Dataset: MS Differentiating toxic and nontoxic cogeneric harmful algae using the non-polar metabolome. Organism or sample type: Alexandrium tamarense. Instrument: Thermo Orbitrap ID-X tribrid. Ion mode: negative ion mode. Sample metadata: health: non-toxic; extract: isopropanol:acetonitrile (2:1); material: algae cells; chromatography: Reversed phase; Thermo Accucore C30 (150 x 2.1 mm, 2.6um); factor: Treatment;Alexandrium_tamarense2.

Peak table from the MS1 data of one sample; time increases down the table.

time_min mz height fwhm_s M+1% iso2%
1.59 574.320 1.5e5 8 - -
1.60 497.274 1.7e5 8 - -
1.60 1565.963 1.6e5 25 - -
1.60 295.228 1.4e5 12 - -
1.61 1067.701 1.7e5 6 47 -
1.61 624.238 1.6e5 6 - -
1.62 353.200 5.7e5 8 22 -
1.62 341.212 3.8e5 12 - -
1.62 477.271 1.6e5 8 - -
1.63 492.259 1.9e5 5 - -
1.63 555.272 1.4e5 9 - -
1.64 344.231 2.5e5 12 - -
1.64 359.222 1.8e5 17 - -
1.64 383.223 1.7e5 6 - -
1.65 424.271 1.9e5 6 - -
1.66 249.150 2.0e5 7 - -
1.67 449.264 9.0e5 3 - -
1.67 598.333 2.3e5 8 - -
1.67 720.344 1.6e5 9 - -
1.67 562.253 1.5e5 7 - -
1.67 433.281 1.3e5 8 - -
1.68 651.300 6.5e5 7 - -
1.68 435.312 5.7e5 7 29 -
1.68 771.381 4.4e5 8 - -
1.68 263.166 2.6e5 9 - -
1.68 578.248 2.4e5 7 48 -
1.69 397.227 3.5e5 8 - -
1.69 411.254 1.6e5 7 - -
1.69 259.002 1.4e5 20 - -
1.70 464.256 4.4e5 5 26 -
1.70 397.238 3.6e5 6 31 -
1.70 382.247 1.6e5 6 - -
1.71 772.384 1.9e5 7 - -
1.71 604.349 1.7e5 6 - -
1.71 586.321 1.5e5 7 - -
1.71 299.259 1.4e5 10 - -
1.72 546.345 9.3e5 8 32 -
1.72 439.307 6.7e5 16 28 -
1.72 485.349 4.0e5 18 38 -
1.72 465.323 3.9e5 7 29 -
1.72 1729.100 2.6e5 3 97 50
1.72 788.975 2.5e5 5 - -
1.72 521.349 1.9e5 4 - -
1.72 1365.976 1.8e5 33 - -
1.72 1235.719 1.4e5 7 84 -
1.72 565.374 1.4e5 8 - -
1.73 365.248 8.4e5 6 26 -
1.73 596.336 8.0e5 8 37 -
1.73 327.254 7.5e5 8 - -
1.73 455.338 6.9e5 18 - -
1.73 886.551 6.9e5 6 54 15
1.73 371.280 6.8e5 7 22 -
1.73 674.352 5.9e5 9 37 -
1.73 513.344 3.9e5 18 35 -
1.73 537.308 3.1e5 6 - -
1.73 569.369 3.1e5 19 - -
1.73 595.385 2.6e5 14 - -
1.73 479.339 2.6e5 8 - -
1.73 571.385 2.5e5 17 36 -
1.73 652.303 2.4e5 7 - -
1.73 357.301 2.4e5 4 - -
1.73 451.307 2.1e5 14 - -
1.73 537.345 1.9e5 28 - -
1.73 173.435 1.8e5 6 - -
1.73 501.287 1.8e5 8 - -
1.73 736.323 1.6e5 9 - -
1.73 540.364 1.5e5 23 - -
1.73 561.318 1.5e5 6 - -
1.73 508.269 1.3e5 7 - -
1.73 423.312 8.1e5 18 28 -
1.73 365.269 7.7e5 6 30 -
1.73 573.283 3.0e5 7 - -
1.73 385.259 2.6e5 7 - -
1.73 301.217 1.5e5 3 - -
1.74 433.181 6.2e5 5 32 -
1.74 446.245 5.8e5 7 33 -
1.74 457.318 4.7e5 14 34 -
1.74 339.199 4.3e5 12 - -
1.74 393.228 2.4e5 7 - -
1.74 340.257 2.3e5 12 - -
1.74 441.253 2.3e5 5 - -
1.74 863.498 1.7e5 5 62 -
1.74 243.197 1.5e5 10 - -
1.75 703.439 5.6e5 6 49 -
1.75 702.442 1.7e5 4 - -
1.75 456.220 1.4e5 4 - -
1.76 666.386 6.8e5 6 37 -
1.76 498.353 2.3e5 29 - -
1.76 485.280 1.4e5 5 - -
1.76 673.415 1.4e5 5 - -
1.77 381.243 4.7e5 7 - -
1.77 421.220 2.2e5 6 - -
1.77 697.290 1.4e5 6 - -
1.77 526.348 1.3e5 11 - -
1.78 250.145 5.5e5 5 - -
1.78 353.215 3.5e5 4 30 -
1.78 521.354 1.8e5 5 - -
1.78 391.001 1.4e5 15 - -
1.79 712.947 6.5e5 9 - -
1.79 311.259 4.3e5 7 27 -
1.79 415.249 1.9e5 7 - -
1.79 538.316 1.5e5 7 - -
1.79 1053.511 1.4e5 5 - -
1.80 565.378 7.8e5 3 - -
1.80 691.349 3.6e5 9 55 -
1.80 653.301 2.3e5 9 37 -
1.80 705.454 1.4e5 3 - -
1.80 341.004 1.3e5 50 - -
1.81 520.350 7.6e5 5 - -
1.81 623.272 2.0e5 7 - -
1.81 719.365 1.9e5 8 - -
1.81 200.859 1.7e5 6 - -
1.81 481.227 1.5e5 5 - -
1.81 611.356 1.5e5 7 - -
1.82 481.258 7.7e5 6 28 -
1.82 423.236 4.6e5 7 24 -
1.82 170.833 4.3e5 5 - -
1.82 313.239 4.0e5 11 - -
1.82 471.333 2.8e5 10 29 -
1.82 495.274 2.7e5 7 - -
1.82 168.836 2.6e5 3 - -
1.82 172.830 2.1e5 6 - -
1.82 172.832 1.4e5 3 - -
1.82 523.350 1.4e5 4 - -
1.82 584.307 1.3e5 3 - -
1.83 383.259 8.7e5 6 23 -
1.83 371.316 3.3e5 9 - -
1.83 156.981 2.2e5 9 - -
1.83 571.289 1.8e5 3 - -
1.83 499.269 1.7e5 5 - -
1.83 409.238 1.7e5 6 - -
1.83 160.974 1.5e5 7 - -
1.84 608.380 6.8e5 6 43 -
1.84 379.285 4.6e5 7 28 -
1.84 506.162 3.5e5 4 - -
1.84 313.275 3.0e5 5 - -
1.84 525.344 2.8e5 16 - -
1.84 449.236 2.1e5 7 - -
1.84 599.380 1.7e5 18 - -
1.84 659.395 1.5e5 7 - -
1.84 440.258 1.4e5 3 - -
1.84 497.232 1.3e5 19 - -
1.84 399.312 8.1e5 7 31 -
1.84 437.328 7.7e5 9 - -
1.84 341.269 7.2e5 8 22 -
1.84 453.323 6.2e5 15 34 -
1.84 443.338 5.7e5 9 22 -
1.84 527.360 4.5e5 15 43 -
1.84 509.349 4.5e5 15 34 -
1.84 429.322 4.0e5 12 26 -
1.84 583.385 3.6e5 25 41 -
1.84 349.205 3.3e5 4 - -
1.84 909.449 2.3e5 7 59 -
1.84 613.395 2.3e5 31 - -
1.84 450.287 1.4e5 4 - -
1.85 497.349 9.2e5 19 - -
1.85 706.474 7.4e5 4 - -
1.85 353.215 5.9e5 5 - -
1.85 159.975 5.8e5 7 - -
1.85 541.376 5.0e5 30 37 -
1.85 553.376 5.0e5 15 45 -
1.85 523.365 4.8e5 29 - -
1.85 597.400 4.2e5 31 36 -
1.85 539.360 4.1e5 18 - -
1.85 1044.652 3.7e5 4 45 -
1.85 385.215 3.2e5 4 - -
1.85 609.400 3.2e5 9 - -
1.85 489.269 2.5e5 3 - -
1.85 611.379 2.3e5 14 - -
1.85 639.411 2.2e5 12 53 -
1.85 625.395 2.1e5 20 - -
1.85 529.376 2.1e5 7 - -
1.85 581.369 2.0e5 18 - -
1.85 667.406 2.0e5 4 - -
1.85 557.369 1.9e5 47 - -
1.85 515.360 1.9e5 18 - -
1.85 641.336 1.8e5 10 - -
1.85 366.241 1.8e5 4 - -
1.85 570.372 1.6e5 7 - -
1.85 665.427 1.6e5 5 - -
1.85 695.437 1.6e5 15 - -
1.85 501.344 1.6e5 14 - -
1.85 699.469 1.5e5 7 - -
1.85 826.460 1.5e5 7 - -
1.85 651.411 1.5e5 20 - -
1.85 641.390 1.5e5 44 - -
1.86 483.333 7.9e5 17 35 -
1.86 257.213 5.5e5 7 30 -
1.86 395.244 5.0e5 6 29 34
1.86 519.274 3.8e5 6 27 -
1.86 627.411 3.1e5 7 34 -
1.86 458.236 2.7e5 5 - -
1.86 764.396 2.5e5 4 - -
1.86 485.283 2.4e5 4 - -
1.86 303.200 2.1e5 7 - -
1.86 551.360 1.8e5 20 - -
1.86 517.331 1.8e5 4 - -
1.86 725.448 1.5e5 18 - -
1.86 487.365 1.4e5 7 - -
1.87 861.434 5.7e5 6 48 -
1.87 689.446 2.3e5 4 - -
1.87 395.153 2.0e5 4 - -
1.87 376.270 1.7e5 5 - -
1.87 615.411 1.5e5 7 - -
1.88 307.195 6.5e5 7 - -
1.88 701.210 3.7e5 6 43 -
1.88 603.355 1.9e5 3 - -
1.88 629.427 1.5e5 28 - -
1.89 457.354 2.7e5 15 - -
1.89 524.337 2.6e5 4 - -
1.89 599.299 2.0e5 3 - -
1.89 755.407 2.0e5 5 - -
1.89 443.244 1.9e5 3 - -
1.89 866.567 1.8e5 4 - -
1.89 501.381 1.4e5 12 - -
1.89 671.200 1.3e5 4 - -
1.90 869.548 6.7e5 6 59 13
1.90 823.542 6.7e5 6 34 -
1.90 874.605 5.2e5 3 54 19
1.90 413.177 3.2e5 4 - -
1.90 341.206 2.1e5 6 - -
1.90 440.196 1.5e5 4 - -
1.90 231.932 1.4e5 7 - -
1.90 672.192 1.4e5 4 - -
1.91 491.194 3.4e5 3 - -
1.91 537.348 2.8e5 3 - -
1.92 477.126 7.4e5 6 26 -
1.92 717.407 3.6e5 5 49 -
1.92 427.286 2.6e5 6 - -
1.92 537.184 2.4e5 4 - -
1.93 599.325 1.6e5 4 - -
1.93 299.099 1.4e5 7 - -
1.94 581.300 4.4e5 6 38 -
1.94 170.833 4.3e5 2 - -
1.94 385.332 1.7e5 11 - -
1.94 737.172 1.6e5 4 - -
1.94 859.519 1.3e5 6 - -
1.95 897.372 6.9e5 3 70 -
1.95 822.440 4.3e5 7 - -
1.95 887.450 2.0e5 4 - -
1.95 525.254 1.9e5 4 - -
1.95 381.247 1.6e5 3 - -
1.95 425.270 1.3e5 3 - -
1.95 264.161 1.3e5 8 - -
1.96 559.327 2.0e5 6 - -
1.96 383.223 1.9e5 5 - -
1.96 1299.541 1.7e5 2 - -
1.96 373.010 1.5e5 13 - -
1.96 341.004 1.5e5 9 - -
1.96 1158.551 3.9e5 7 93 -
1.96 456.342 1.9e5 13 - -
1.96 449.328 1.7e5 14 - -
1.97 585.400 2.4e5 18 - -
1.97 417.211 2.2e5 9 - -
1.97 466.274 1.6e5 6 - -
1.97 543.334 1.4e5 10 - -
1.98 828.567 3.4e5 4 53 -
1.98 762.553 3.2e5 3 44 -
1.98 519.370 1.8e5 3 - -
1.98 547.380 1.7e5 3 - -
1.99 475.348 7.9e5 3 17 -
1.99 699.381 6.1e5 6 27 -
1.99 716.393 2.9e5 8 103 -
1.99 229.196 2.5e5 4 - -
1.99 561.327 2.4e5 5 - -
1.99 649.447 2.3e5 3 - -
1.99 393.301 1.7e5 10 - -
1.99 888.969 1.7e5 4 - -
1.99 588.375 1.7e5 4 - -
1.99 515.396 1.5e5 12 - -
1.99 998.655 1.4e5 3 - -
2.00 430.297 3.0e5 4 - -
2.00 544.290 2.6e5 6 - -
2.00 369.243 1.6e5 3 - -
2.00 461.364 1.4e5 3 - -
2.00 664.323 1.4e5 6 - -
2.01 1513.099 8.8e5 4 84 49
2.01 1654.090 4.1e5 3 73 47
2.01 429.286 3.8e5 6 - -
2.01 1091.720 2.3e5 5 55 -
2.01 758.505 1.8e5 2 - -
2.01 255.233 1.4e5 6 - -
2.02 271.228 8.6e5 7 17 -
2.02 762.944 8.2e5 7 19 -
2.02 602.352 8.0e5 7 29 -
2.02 759.501 6.2e5 4 38 -
2.02 421.260 5.1e5 5 23 -
2.02 315.218 2.2e5 4 - -
2.02 449.252 2.0e5 4 - -
2.02 1305.710 1.6e5 3 103 -
2.03 381.231 3.8e5 6 - -
2.03 629.348 2.2e5 8 46 -
2.04 735.501 7.7e5 4 42 -
2.04 709.384 5.2e5 9 45 -
2.04 333.220 2.4e5 5 - -
2.04 1083.753 1.5e5 3 - -
2.05 512.300 4.9e5 4 - -
2.05 507.370 4.5e5 12 35 -
2.05 543.391 2.5e5 13 - -
2.05 734.505 2.2e5 3 - -
2.05 510.285 2.2e5 4 - -
2.05 552.332 2.1e5 8 - -
2.05 994.669 1.9e5 3 - -
2.05 1465.970 1.8e5 44 - -
2.05 293.213 1.5e5 3 - -
2.05 391.270 1.4e5 3 - -
2.05 583.327 1.4e5 3 - -
2.06 467.338 9.0e5 31 32 -
2.06 470.357 5.0e5 13 - -
2.06 285.244 3.6e5 3 - -
2.06 482.358 3.6e5 14 - -
2.06 689.247 3.0e5 4 - -
2.06 580.339 2.7e5 3 41 -
2.06 705.241 1.6e5 4 - -
2.06 413.270 1.6e5 5 - -
2.06 615.332 1.6e5 6 - -
2.06 463.344 1.4e5 9 - -
2.07 428.302 4.8e5 4 - -
2.07 397.260 3.3e5 5 - -
2.07 789.331 2.9e5 3 - -
2.07 387.231 2.4e5 3 - -
2.07 452.279 1.8e5 4 - -
2.07 425.252 1.8e5 4 - -
2.07 887.482 1.8e5 5 - -
2.07 525.345 1.7e5 3 - -
2.07 382.296 1.6e5 3 - -
2.07 558.409 1.4e5 6 - -
2.07 407.317 8.4e5 5 29 -
2.07 499.365 8.3e5 9 30 -
2.07 560.380 6.8e5 4 38 -
2.07 383.328 5.6e5 5 28 -
2.07 611.416 5.4e5 12 - -
2.07 725.396 3.8e5 4 - -
2.07 451.180 3.7e5 2 - -
2.07 593.405 3.4e5 14 - -
2.07 493.354 3.1e5 14 46 -
2.07 623.416 3.0e5 15 - -
2.07 556.393 2.5e5 10 - -
2.07 542.280 2.0e5 2 - -
2.07 677.463 1.5e5 4 - -
2.08 661.485 6.6e5 3 - -
2.08 418.273 6.3e5 3 - -
2.08 665.325 3.2e5 4 55 -
2.08 386.197 3.2e5 4 - -
2.08 409.227 2.1e5 4 - -
2.08 395.260 1.6e5 3 - -
2.08 681.422 1.4e5 11 - -
2.08 643.442 1.3e5 9 - -
2.09 275.202 5.8e5 4 - -
2.09 790.511 5.5e5 4 61 -
2.09 160.974 3.2e5 3 - -
2.09 156.981 3.0e5 7 - -
2.09 349.236 2.6e5 2 - -
2.09 329.233 2.3e5 4 - -
2.09 489.336 2.2e5 3 - -
2.09 401.254 2.1e5 3 - -
2.09 562.359 2.0e5 5 - -
2.09 656.446 1.5e5 8 - -
2.10 159.975 7.6e5 6 - -
2.10 381.247 3.8e5 7 - -
2.10 670.417 3.3e5 4 - -
2.10 528.400 2.4e5 14 - -
2.10 379.285 2.2e5 4 - -
2.10 676.916 2.2e5 5 - -
2.10 781.511 2.1e5 9 - -
2.10 536.301 2.0e5 4 - -
2.10 497.259 1.9e5 3 - -
2.10 523.259 1.9e5 2 - -
2.10 400.315 1.7e5 7 - -
2.10 773.414 1.6e5 4 - -
2.11 583.421 8.2e5 22 - -
2.11 440.347 7.0e5 11 - -
2.11 513.311 6.2e5 4 - -
2.11 812.941 5.9e5 8 - -
2.11 489.278 5.6e5 3 - -
2.11 987.515 5.5e5 3 58 -
2.11 513.381 5.2e5 12 40 -
2.11 557.336 4.2e5 3 - -
2.11 399.348 3.9e5 8 - -
2.11 681.458 3.5e5 10 - -
2.11 610.474 3.1e5 3 - -
2.11 875.560 2.9e5 3 50 -
2.11 378.240 2.5e5 2 - -
2.11 552.400 2.5e5 10 - -
2.11 341.306 2.4e5 6 - -
2.11 435.243 2.3e5 2 - -
2.11 701.373 2.2e5 7 - -
2.11 669.422 2.2e5 8 - -
2.11 367.231 1.7e5 7 - -
2.12 531.319 5.8e5 4 - -
2.12 537.381 5.3e5 10 51 -
2.12 761.461 3.4e5 6 61 -
2.12 601.362 3.0e5 2 - -
2.12 566.414 3.0e5 11 - -
2.12 701.478 2.6e5 3 - -
2.12 735.409 2.5e5 4 - -
2.12 713.485 2.3e5 17 - -
2.12 727.389 2.1e5 6 - -
2.12 323.259 2.1e5 3 - -
2.12 415.270 2.1e5 4 - -
